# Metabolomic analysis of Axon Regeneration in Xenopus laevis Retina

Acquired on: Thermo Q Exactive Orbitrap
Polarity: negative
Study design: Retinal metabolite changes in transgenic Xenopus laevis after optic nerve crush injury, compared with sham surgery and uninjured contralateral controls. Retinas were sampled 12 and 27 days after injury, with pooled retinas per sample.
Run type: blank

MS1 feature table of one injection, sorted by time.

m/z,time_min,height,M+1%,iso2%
298.0963,12.61,1.2e3,-,-
182.0217,12.61,1.1e3,-,-
145.9487,12.61,9.1e2,-,-
529.6423,12.61,8.0e2,-,-
169.9278,12.61,7.9e2,-,-
190.8938,12.61,7.3e2,-,-
258.9845,12.61,6.9e2,-,-
116.9273,12.61,6.6e2,-,-
261.9057,12.61,6.2e2,-,-
82.9528,12.64,7.8e4,-,-
127.0001,12.64,3.5e4,-,-
204.9434,12.64,2.7e4,-,-
190.9277,12.64,2.5e4,-,-
170.8698,12.64,2.4e4,-,-
180.9722,12.64,2.2e4,-,-
129.9746,12.64,2.0e4,-,-
184.8857,12.64,1.8e4,-,-
146.9649,12.64,1.8e4,-,-
158.8457,12.64,1.7e4,-,-
172.8670,12.64,1.5e4,-,-
218.9592,12.64,1.4e4,-,-
248.9602,12.64,1.3e4,-,-
180.8988,12.64,1.1e4,-,-
186.8827,12.64,1.1e4,-,-
194.9146,12.64,1.1e4,-,-
128.9584,12.64,9.8e3,-,-
174.9552,12.64,9.0e3,-,-
262.9760,12.64,8.6e3,-,-
102.9555,12.64,7.0e3,-,-
107.9925,12.64,5.6e3,-,-
172.9932,12.64,5.5e3,15,-
119.9457,12.64,5.3e3,-,-
183.8475,12.64,5.2e3,-,-
421.2264,12.64,4.7e3,-,-
330.9635,12.64,4.1e3,-,-
272.9315,12.64,4.1e3,-,-
182.8959,12.64,3.8e3,-,-
206.9439,12.64,3.7e3,-,-
160.9533,12.64,3.5e3,-,-
170.9433,12.64,3.5e3,-,-
